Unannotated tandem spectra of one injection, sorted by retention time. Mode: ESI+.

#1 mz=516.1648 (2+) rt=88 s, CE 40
73.0291	14
85.0289	70
91.0396	13
97.0288	30
127.0391	63
143.0189	12
145.0495	38
153.0399	11
155.0188	33
173.0295	15
174.0452	20
183.0504	20
185.0297	21
203.0409	10
215.8901	15
245.0507	100
246.0518	12
255.0712	12
257.0501	12
264.0767	82
264.5778	18
273.0818	17
275.0613	10
305.0717	44
345.1025	35
345.6045	15
347.0814	9
353.5935	10
354.1080	99
354.6089	33
365.0927	14
407.1026	9
434.6218	14
435.1338	38
435.6332	11
527.1456	15

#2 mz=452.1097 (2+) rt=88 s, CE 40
69.0341	30
73.0290	9
85.0289	100
86.0324	7
91.0393	11
97.0289	30
99.0442	8
127.0390	81
128.0427	8
145.0495	58
163.0598	8
176.9693	19
186.9694	9
188.9691	23
200.0258	6
200.9691	13
215.3004	7
215.3266	7
218.9799	16
236.9904	20
277.0006	16
278.0036	7
279.0009	73
280.0019	14
280.9976	12
281.0511	48
281.5530	11
282.0494	8
290.0570	12
309.0114	18
337.0215	8
339.0222	31
340.0219	7
397.0422	7
399.0428	30
400.0437	8

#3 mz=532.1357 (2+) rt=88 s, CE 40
85.0289	100
91.0395	21
97.0288	37
99.0445	10
127.0391	89
145.0496	68
163.0603	32
174.9688	21
185.9720	18
186.9688	45
191.0390	7
198.9691	25
210.9693	10
215.6478	15
216.9797	21
234.9901	23
276.0037	23
277.0007	85
279.0014	18
279.5525	13
280.0519	21
281.0736	13
289.0004	9
307.0110	22
325.1126	7
336.0252	12
337.0222	47
360.5800	8
361.0792	14
362.0973	27
369.5849	14
370.0837	18
379.0327	8
397.0428	51
399.0425	8
559.0950	14

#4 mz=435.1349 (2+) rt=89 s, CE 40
61.0292	7
69.0342	15
73.0291	11
85.0290	47
91.0396	7
97.0288	21
127.0391	34
138.0342	5
143.0191	10
145.0497	19
153.0394	10
155.0190	19
167.0190	5
173.0298	10
174.0450	14
183.0505	17
183.5520	5
185.0295	15
203.0401	6
214.0534	13
214.0797	8
245.0508	49
246.0521	11
255.0714	10
257.0499	6
264.0767	100
264.5779	27
265.0757	6
273.0828	27
273.5834	10
305.0719	19
306.0725	5
353.5948	9
354.1078	20
354.6092	8
365.0923	7

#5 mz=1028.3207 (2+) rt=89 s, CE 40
169.0928	11
228.8085	11
300.9724	100
328.4364	12
524.1567	18
668.9076	12
710.5334	39
1449.6119	15
1839.2086	14

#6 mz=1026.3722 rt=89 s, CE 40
194.8774	20
284.9795	17
300.9598	100
491.2867	19
661.2448	23

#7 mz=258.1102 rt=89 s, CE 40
60.0815	6
86.0969	16
104.1072	100
124.9999	26
184.0736	14
258.1103	43

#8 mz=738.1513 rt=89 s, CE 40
173.9611	37
186.9688	48
275.9940	50
300.9372	32
300.9793	100
396.0355	51
397.0405	23
425.1932	20
456.0565	27
644.8132	23
694.7325	23
710.5532	38
719.8444	21

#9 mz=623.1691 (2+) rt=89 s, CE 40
86.0325	7
91.0393	13
92.3126	5
97.0289	32
97.4811	4
105.5954	5
109.1428	4
118.0865	100
119.0900	31
127.0392	59
128.0424	20
145.0498	58
146.0531	15
163.0601	58
164.0640	19
176.9707	5
188.9706	5
236.9908	5
277.0013	7
279.0013	19
281.0515	13
290.0942	5
300.9389	10
300.9805	20
325.1136	21
326.1161	19
339.0219	5
371.0838	14
397.0427	6
710.5350	10

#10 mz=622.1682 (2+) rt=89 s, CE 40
91.0394	12
97.0287	13
109.0280	3
118.0865	100
127.0390	37
145.0495	46
163.0601	55
277.0002	5
289.0926	6
300.9621	13
325.1125	29
337.0226	4
709.7567	4

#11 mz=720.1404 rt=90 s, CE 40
62.9328	8
174.9689	14
186.9694	16
187.7862	8
198.9701	13
203.9714	8
215.1702	100
234.9888	9
237.1486	7
275.9948	14
276.9989	11
300.9794	15
379.0296	10
396.0342	16
397.0398	11
419.7397	8
428.2424	8
434.3564	9
438.0473	11
566.7336	8

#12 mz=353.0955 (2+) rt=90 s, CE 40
57.0343	11
61.0292	7
69.0342	10
73.0291	14
85.0290	25
97.0290	16
98.9757	8
127.0391	17
131.0178	7
140.0231	6
143.0186	6
145.0497	8
146.0231	8
158.9968	12
161.0284	6
170.0333	6
170.9967	15
173.0294	6
182.0338	38
182.5358	5
182.9967	11
183.0512	6
191.0390	44
191.5407	6
200.0444	11
201.0073	15
214.2159	16
219.0178	14
245.0511	11
261.0283	11
263.0602	33
264.0787	7
272.0655	100
272.5672	18
273.0845	10
353.0915	99

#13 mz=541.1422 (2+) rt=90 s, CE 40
85.0290	74
97.0290	25
127.0391	62
132.9586	11
136.0619	16
145.0497	59
174.9694	22
186.9691	26
198.9690	32
210.9695	11
213.5104	30
213.5537	9
216.9787	17
221.5421	8
221.5640	8
234.9898	40
276.0003	13
277.0005	100
279.0011	9
280.0519	13
288.5569	21
289.0010	13
289.0571	55
290.0572	11
295.0119	16
307.0112	13
337.0222	12
361.0210	8
370.0820	9
379.0302	17
396.0395	11
397.0421	57
398.0444	9
487.0766	8
517.0833	8
577.1069	9

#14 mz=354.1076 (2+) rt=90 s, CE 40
57.0343	17
61.0291	19
69.0342	36
73.0292	29
85.0289	100
91.0395	14
97.0288	38
127.0391	60
143.0190	32
145.0496	42
155.0180	22
161.0292	19
170.9971	12
173.0293	17
174.0456	14
182.0337	21
182.5356	15
183.0510	32
185.0297	23
191.0391	20
191.5406	19
192.0571	17
203.0397	21
213.8128	41
213.8386	15
245.0509	92
246.0530	15
263.0608	26
264.0783	32
272.0654	24
272.5670	65
273.0841	51
273.5862	20
305.0729	20
365.0938	28
425.1170	18

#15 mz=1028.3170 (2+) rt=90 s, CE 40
150.8559	13
181.2020	12
300.9718	100
309.3462	13
401.5037	14
524.1492	47
709.6244	32

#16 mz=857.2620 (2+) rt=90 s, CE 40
214.1559	100
272.0663	10
300.9458	14
353.0904	26
447.1773	7
506.9862	7
605.6993	6
1134.9508	7

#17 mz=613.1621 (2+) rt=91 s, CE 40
85.0288	64
91.0395	12
97.0286	25
127.0394	59
130.0497	22
131.0450	25
145.0491	44
163.0604	32
177.0332	55
179.0496	16
182.0332	13
185.0385	30
186.9695	15
191.0397	29
198.9687	14
200.0453	20
216.4176	22
216.4440	48
231.0438	100
234.9921	13
235.0209	31
265.0302	11
272.0651	68
277.0006	35
279.5533	16
300.9610	17
337.0218	13
355.0747	86
360.5812	18
362.0969	43
397.0436	14
409.0861	13
443.1227	87
484.1157	57
538.1291	17
613.1580	43

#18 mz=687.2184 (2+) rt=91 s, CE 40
105.3934	7
123.0445	11
127.0381	9
136.0756	29
137.0784	8
145.0497	10
163.0598	8
165.0553	19
166.0568	10
182.0810	32
183.0850	12
184.0029	6
191.0378	7
214.6820	100
263.0630	8
300.9424	13
300.9754	12
353.0902	11
353.5942	15
434.6217	14
435.1343	9
754.8085	8

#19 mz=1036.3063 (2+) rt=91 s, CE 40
221.5288	38
221.5503	62
272.0656	31
286.5261	27
300.9192	45
300.9773	100
306.3931	27
382.9198	30
493.3852	26
605.6642	26
710.6699	35
756.6031	30
1279.6189	29
1924.2185	28
2003.0021	31

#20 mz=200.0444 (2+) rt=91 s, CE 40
55.9352	19
57.0343	18
69.0340	16
72.9377	16
73.0290	29
84.0451	15
85.0289	47
96.0529	15
97.0289	26
98.9757	55
110.0128	19
110.9757	38
116.9856	13
119.0182	19
122.0967	26
124.0478	15
127.0389	15
128.9859	20
136.1121	20
140.0233	15
140.0468	30
141.0501	100
146.0228	31
152.0227	15
155.0284	15
156.0740	27
158.9967	27
161.0282	22
164.1071	71
170.9967	48
182.0332	20
182.1175	32
183.1131	17
189.0072	29
191.0395	18
300.9770	20

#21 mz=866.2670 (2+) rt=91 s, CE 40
213.5488	16
213.5736	100
218.4470	6
300.9726	28

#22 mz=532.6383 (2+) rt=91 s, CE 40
85.0289	100
91.0396	16
97.0288	35
127.0391	83
145.0496	68
163.0603	30
174.9690	16
176.9695	9
182.0338	15
186.9689	35
188.9691	11
191.0390	31
198.9689	18
200.0443	25
216.9797	18
218.9799	12
219.0173	9
234.9908	17
236.9903	17
261.0278	13
272.0656	13
277.0007	73
278.0042	10
279.0015	56
280.0512	18
281.0726	45
307.0109	15
309.0120	12
325.1120	8
337.0216	36
339.0216	21
362.0973	85
370.0840	11
397.0429	39
399.0421	22
559.0947	11

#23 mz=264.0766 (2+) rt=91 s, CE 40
57.0342	3
69.0341	4
73.0292	4
81.0451	5
85.0289	9
97.0289	5
118.0864	23
119.0900	18
122.0714	100
127.0392	6
143.0190	3
144.0477	27
146.0925	7
147.0964	6
153.0395	3
155.0189	7
173.0297	4
174.0449	8
183.0503	11
184.0735	4
185.0295	5
245.0507	13

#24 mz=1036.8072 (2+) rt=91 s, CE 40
300.9376	30
300.9788	100
332.3513	18
710.0127	40

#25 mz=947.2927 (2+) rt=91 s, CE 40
300.9583	100
345.7051	19
512.2081	19
709.8965	27
710.0152	27

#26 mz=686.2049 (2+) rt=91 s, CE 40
95.0497	3
97.0286	8
119.0489	10
123.0441	21
127.0391	15
136.0758	66
145.0496	19
147.0438	10
163.0604	15
165.0547	54
182.0330	6
182.0814	100
191.0390	9
200.0440	5
221.5463	4
221.5671	3
272.0651	9
300.9536	8
325.1132	10
353.0914	22
353.5927	5
434.1187	11
434.6220	4

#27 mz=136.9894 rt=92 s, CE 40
66.3637	30
67.5045	25
68.3678	30
77.4086	28
81.7410	30
86.3753	29
94.0655	100
110.0605	49

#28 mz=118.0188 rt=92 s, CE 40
58.0658	76
59.0737	100
62.4763	28
62.4798	44
65.3364	23
81.6542	23

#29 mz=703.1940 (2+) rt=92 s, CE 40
127.0388	14
152.6851	9
186.9669	10
215.1555	100
277.0017	9
300.9540	25
300.9893	10
337.0202	9
397.0395	15
768.1255	10

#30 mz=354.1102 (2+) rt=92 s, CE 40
57.0342	22
61.0291	19
69.0343	33
73.0290	31
85.0289	100
91.0397	17
97.0289	44
127.0392	71
143.0189	35
145.0495	42
155.0185	31
161.0288	18
173.0295	18
182.0336	29
182.5359	20
183.0505	30
185.0294	19
191.0393	36
191.5406	24
192.0571	20
201.0080	14
203.0401	26
213.5135	29
213.5401	31
245.0509	74
246.0523	17
263.0603	30
263.5616	28
264.0783	38
272.0654	41
272.5670	70
273.0845	53
300.9588	16
305.0720	18
365.0948	25
425.1156	17

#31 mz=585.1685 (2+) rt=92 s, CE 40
85.0288	7
97.0287	4
98.9758	4
109.0286	4
127.0392	7
158.9968	5
161.0285	4
164.0241	3
170.9968	4
173.0291	4
182.0335	12
191.0385	7
201.0070	5
212.0451	4
219.0182	9
236.0441	20
236.5476	4
242.0548	13
252.0569	16
261.0287	5
263.0605	6
272.0657	6
279.0395	6
300.9609	11
317.0709	4
321.0496	4
333.0836	100
333.5853	18
365.1063	3
495.1381	3
504.1420	35
504.6429	8
527.1605	4
585.1683	25
665.1611	5
710.3259	4

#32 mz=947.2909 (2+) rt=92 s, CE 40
216.2885	100
222.9610	10
300.9442	12
300.9784	25
351.1518	11
865.4656	11
1311.5087	11

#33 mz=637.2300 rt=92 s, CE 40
54.9975	12
74.0239	24
133.0612	100
162.8207	14
300.9617	33

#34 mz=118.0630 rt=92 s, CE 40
58.0659	63
59.0736	100
73.0126	23
74.9771	24

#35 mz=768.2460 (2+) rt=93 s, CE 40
118.9970	24
122.2247	22
221.5344	37
221.5557	61
240.7248	28
245.0502	37
278.9456	29
282.8949	30
300.9144	33
300.9710	100
357.7819	27
435.1349	41
474.7126	25
532.3336	29

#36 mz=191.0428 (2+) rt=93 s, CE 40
56.9656	15
57.0343	20
62.0608	45
73.0290	24
84.0449	32
85.0290	26
88.0221	14
97.0290	15
98.9757	46
110.0129	27
110.9756	25
114.9843	26
119.0180	30
128.0708	29
128.9859	16
130.9791	39
131.0175	15
144.9585	20
145.0648	15
145.9665	28
146.0231	33
148.0756	100
148.9895	15
158.9745	17
158.9978	22
161.0283	21
163.9772	18
170.9965	22
174.0761	34
176.9837	14
176.9964	13
177.9566	41
189.0070	15
201.0069	13
216.9456	16
219.0175	17

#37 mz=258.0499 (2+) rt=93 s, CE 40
60.0815	4
85.0290	4
86.0970	12
97.0289	4
104.1072	100
125.0000	20
177.0233	3
184.0735	12
232.9967	3

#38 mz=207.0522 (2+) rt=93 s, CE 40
57.0343	22
69.0343	15
73.0290	28
85.0289	44
97.0288	25
98.9758	56
110.0128	18
110.9757	43
119.0177	21
119.0493	35
127.0391	17
128.9860	26
131.0180	16
140.0230	18
143.0177	14
146.0232	32
146.0602	20
147.0440	100
152.0233	21
155.0284	14
158.9968	28
161.0282	30
161.0595	38
164.0707	39
170.9966	48
175.0393	37
179.0702	22
182.0334	26
189.0072	29
189.0544	38
189.1020	15
191.0389	34
200.0437	16
201.0071	15
215.0549	22
219.0173	21

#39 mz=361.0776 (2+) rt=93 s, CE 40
57.0343	8
61.0292	5
69.0342	16
73.0291	7
85.0289	45
86.0322	5
91.0395	5
97.0288	19
98.9757	6
127.0391	35
128.0427	8
145.0496	25
146.0232	8
146.0525	8
155.0285	6
158.9966	15
161.0288	5
163.0604	5
170.9965	11
182.0338	19
182.9968	6
186.9690	6
189.0064	5
191.0390	42
200.0444	30
201.0076	8
219.0177	11
243.0176	5
261.0284	16
272.0656	41
277.0006	10
279.0387	7
281.0707	100
337.0222	7
379.0319	5
441.0912	6

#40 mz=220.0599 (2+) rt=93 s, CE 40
55.9351	43
57.0342	17
58.0658	32
71.9300	25
72.9378	42
73.0289	29
84.0448	18
85.0290	45
89.9404	21
90.9482	43
97.0288	31
98.9758	45
110.0128	24
110.9758	32
116.9635	20
119.0179	17
131.9503	20
140.0229	19
143.9508	20
146.0230	28
149.9612	22
158.9968	17
160.0606	19
161.0290	25
161.9605	35
170.9963	46
173.9618	21
174.1131	19
177.9559	28
182.0337	27
187.9406	32
189.0077	24
191.0391	34
191.9719	100
200.0450	19
205.9508	58

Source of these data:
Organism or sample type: Triticum aestivum
Mass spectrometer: Thermo Q Exactive HF-X Orbitrap
Strain: Zhengmai 7698
Method: positive polarity, C18
Material: grain
Extract: 80% methanol
Run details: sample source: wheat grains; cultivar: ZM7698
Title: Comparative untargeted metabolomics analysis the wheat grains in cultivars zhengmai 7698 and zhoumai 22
